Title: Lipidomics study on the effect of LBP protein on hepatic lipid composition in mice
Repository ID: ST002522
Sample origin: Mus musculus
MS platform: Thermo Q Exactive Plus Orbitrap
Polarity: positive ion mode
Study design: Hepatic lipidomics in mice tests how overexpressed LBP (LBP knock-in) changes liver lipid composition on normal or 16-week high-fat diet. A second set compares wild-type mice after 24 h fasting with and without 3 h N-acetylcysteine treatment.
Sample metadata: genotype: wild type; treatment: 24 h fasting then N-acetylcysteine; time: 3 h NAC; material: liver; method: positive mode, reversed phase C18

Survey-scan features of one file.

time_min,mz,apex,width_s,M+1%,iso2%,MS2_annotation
17.14,219.7004,1.6e7,5,19,-,
17.14,1739.5985,1.5e7,3,123,77,
17.14,988.9250,1.4e7,8,75,31,
17.14,974.9099,1.3e7,7,71,24,
17.16,852.7998,2.6e8,5,60,20,
17.16,956.8614,2.0e7,13,67,-,C61H114NO6+
17.17,806.7948,3.1e7,4,58,-,
17.19,780.7791,8.1e7,4,57,15,
17.19,763.7526,5.7e7,4,54,17,
17.19,938.8513,2.1e7,9,69,-,
17.27,862.8209,1.9e8,6,64,25,C55H108NO5+
17.27,836.8051,1.7e8,5,61,19,C53H102O5 [M+NH4]+
17.27,563.5387,5.7e7,5,37,-,
17.27,892.8290,4.7e7,5,62,22,TG 53:1; C56H106O6 [M+NH4]+
17.27,918.8450,2.5e7,7,70,-,TG 55:2; C58H108O6 [M+NH4]+
17.27,589.5548,2.0e7,5,44,-,
17.29,888.8355,5.4e7,7,68,-,C57H110NO5+
17.29,810.7894,3.1e7,5,63,16,C51H104NO5+
17.29,537.5233,2.2e7,5,39,9,
17.33,1082.9472,1.7e7,10,80,34,
17.37,932.8618,9.7e7,6,67,-,C59H114NO6+
17.37,958.8774,4.5e7,6,72,38,TG 58:3; C61H112O6 [M+NH4]+
17.37,940.8665,2.9e7,9,68,-,
17.37,984.8931,2.4e7,6,70,31,C63H118NO6+
17.39,906.8463,3.3e8,5,65,23,TG 54:1; C57H108O6 [M+NH4]+
17.39,880.8289,2.0e8,6,56,19,C55H110NO6+
17.39,914.8510,4.3e7,7,63,-,
17.43,369.3506,4.8e7,4,27,-,C27H45+
17.51,864.8366,1.7e8,5,61,20,C55H106O5 [M+NH4]+
17.51,890.8514,6.4e7,6,64,-,C57H112NO5+
17.51,916.8668,3.3e7,6,63,-,
17.51,565.5543,2.8e7,6,41,9,
17.51,591.5704,2.6e7,5,40,-,
17.53,838.8208,5.4e7,5,61,17,C53H104O5 [M+NH4]+
17.59,960.8936,4.5e7,6,66,-,TG 58:2; C61H114O6 [M+NH4]+
17.59,934.8774,4.1e7,5,64,27,
17.59,986.9097,3.0e7,8,71,31,TG 60:3; C63H116O6 [M+NH4]+
17.59,942.8829,1.5e7,13,70,-,C61H116NO5+
17.62,908.8611,6.2e7,5,60,21,TG 54:0; C57H110O6 [M+NH4]+
17.66,1127.0606,1.7e7,5,85,39,
17.70,918.8831,4.9e7,6,66,24,C59H112O5 [M+NH4]+
17.70,1064.9365,3.3e7,6,82,-,
17.72,892.8674,6.9e7,5,62,22,C57H114NO5+
17.72,1090.9518,2.9e7,5,84,-,
17.72,944.8986,2.4e7,6,72,-,
17.75,866.8524,3.1e7,5,65,20,
17.79,269.2258,3.0e7,10,20,2,
17.79,988.9251,2.3e7,6,71,31,TG 60:2; C63H118O6 [M+NH4]+
17.81,962.9087,2.3e7,6,65,26,C61H120NO6+
17.90,1066.9510,5.2e8,8,79,32,
17.90,1049.9256,1.2e8,5,82,33,
17.90,1151.0446,9.9e7,6,85,36,
17.90,1137.0299,5.2e7,6,87,36,
17.90,1195.1226,4.9e7,5,93,46,
17.90,1092.9659,3.6e7,9,92,-,
17.90,946.9156,2.5e7,5,73,-,
17.92,920.8992,2.4e7,5,65,21,C59H118NO5+
17.94,894.8831,1.3e7,5,57,21,C57H116NO5+
17.96,793.6842,8.4e7,16,61,19,
17.96,537.4447,1.8e7,13,41,9,
17.96,285.2570,1.3e7,5,-,-,C21H33+
18.00,1080.9668,1.3e7,7,77,34,
18.06,1064.9365,3.6e7,5,81,-,
18.06,1090.9514,2.5e7,6,80,-,
18.08,1263.1837,2.4e8,5,100,49,
18.08,1095.9853,8.1e7,7,40,11,
18.08,1179.0753,3.7e7,5,80,38,
18.08,1077.9557,2.1e7,5,80,32,
18.08,1149.0294,1.6e7,6,93,-,
18.08,1165.0600,1.4e7,5,87,44,
18.12,1049.9252,6.9e7,6,77,32,
18.23,1092.9663,5.8e7,5,86,-,
18.25,1066.9509,7.1e8,5,78,31,
18.25,1151.0440,2.9e8,5,85,37,
18.25,1137.0296,1.0e8,5,91,38,
18.25,1123.0130,2.0e7,6,80,32,
18.27,1331.2463,1.7e8,5,105,54,
18.33,1080.9669,2.1e7,5,82,29,
18.40,1094.9820,1.5e8,6,82,34,
18.41,1399.3086,7.5e7,5,108,59,
18.41,1179.0758,7.1e7,5,90,40,
18.41,1165.0607,2.4e7,6,94,40,
18.57,1467.3722,1.5e7,5,115,64,
18.95,1457.3514,2.7e7,5,114,65,
19.04,1549.4130,2.0e7,6,117,72,
19.09,1459.3661,1.5e7,5,115,66,
19.11,1525.4130,7.0e7,5,115,70,
19.11,1433.3513,2.2e7,5,114,61,
19.20,1617.4763,1.3e7,5,123,83,
19.24,1527.4278,4.1e7,5,118,70,
19.26,1501.4131,5.6e7,5,117,70,
19.26,1593.4758,4.9e7,5,128,77,
19.26,962.9085,1.3e7,128,68,-,C61H120NO6+
19.33,874.7842,3.1e7,5,60,-,
19.33,900.7981,1.8e7,5,53,-,
19.33,872.7693,1.8e7,5,65,-,
19.33,898.7827,1.6e7,5,61,-,TG 54:5; C57H100O6 [M+NH4]+
19.40,1595.4907,2.8e7,7,125,77,
19.40,1529.4437,1.3e7,7,117,67,
19.44,1569.4759,3.3e7,5,129,76,
20.86,786.5993,2.7e7,6,49,28,C44H85NO8P+
20.86,810.5991,2.5e7,6,53,19,C46H84NO8P [M+H]+
20.86,758.5686,2.3e7,6,45,-,C42H81NO8P+
20.86,760.5829,1.8e7,6,45,16,
20.86,782.5683,1.6e7,7,48,-,
20.86,834.5991,1.5e7,6,54,18,C48H84NO8P [M+H]+
20.86,806.5683,1.4e7,7,55,-,C46H81NO8P+
